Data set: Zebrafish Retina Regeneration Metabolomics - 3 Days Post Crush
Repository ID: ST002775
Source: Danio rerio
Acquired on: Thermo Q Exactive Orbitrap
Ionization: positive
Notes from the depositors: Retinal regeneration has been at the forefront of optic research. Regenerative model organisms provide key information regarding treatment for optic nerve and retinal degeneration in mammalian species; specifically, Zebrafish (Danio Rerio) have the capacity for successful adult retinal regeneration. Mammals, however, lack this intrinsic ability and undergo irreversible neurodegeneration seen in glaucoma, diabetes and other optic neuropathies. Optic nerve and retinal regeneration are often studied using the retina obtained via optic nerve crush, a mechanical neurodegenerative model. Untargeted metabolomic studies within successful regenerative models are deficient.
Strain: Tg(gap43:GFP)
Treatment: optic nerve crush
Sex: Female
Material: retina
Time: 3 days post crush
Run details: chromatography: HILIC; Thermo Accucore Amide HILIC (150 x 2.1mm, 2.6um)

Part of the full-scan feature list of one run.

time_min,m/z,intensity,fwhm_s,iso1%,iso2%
7.39,319.151,1.5e5,6,-,-
7.39,991.333,1.5e5,10,-,-
7.41,275.135,1.6e6,6,9,-
7.41,79.022,1.4e6,23,-,-
7.41,262.103,1.1e6,7,10,-
7.41,263.087,8.2e5,7,-,-
7.41,329.057,7.5e5,36,12,-
7.41,259.086,5.6e5,19,13,-
7.41,221.077,5.4e5,6,-,-
7.41,245.077,5.2e5,8,-,-
7.41,603.153,5.0e5,9,19,-
7.41,166.097,4.1e5,7,-,-
7.41,652.229,4.0e5,9,-,-
7.41,261.037,2.0e5,10,-,-
7.41,106.050,1.6e5,7,-,-
7.41,197.103,1.6e5,7,-,-
7.41,217.155,1.5e5,15,-,-
7.43,234.108,2.3e6,6,9,-
7.43,277.103,8.4e5,8,12,-
7.43,252.108,4.4e5,14,-,-
7.43,263.135,3.1e5,5,-,-
7.43,284.053,2.9e5,13,-,-
7.43,398.129,2.6e5,6,-,-
7.43,134.027,2.4e5,16,-,-
7.43,647.117,2.4e5,4,-,-
7.44,304.150,2.6e6,6,13,-
7.44,249.108,1.8e6,7,10,-
7.44,217.082,9.8e5,6,-,-
7.44,235.092,9.5e5,7,10,-
7.44,278.153,2.3e5,5,-,-
7.46,145.049,3.6e6,7,6,-
7.46,308.091,2.5e6,12,12,-
7.46,202.064,1.9e6,19,-,-
7.46,243.091,1.3e6,19,-,-
7.46,255.145,8.0e5,6,13,-
7.46,246.181,7.9e5,5,-,-
7.46,198.124,6.5e5,7,-,-
7.46,84.045,4.1e5,16,-,-
7.46,102.055,3.9e5,15,-,-
7.46,543.132,3.5e5,10,-,-
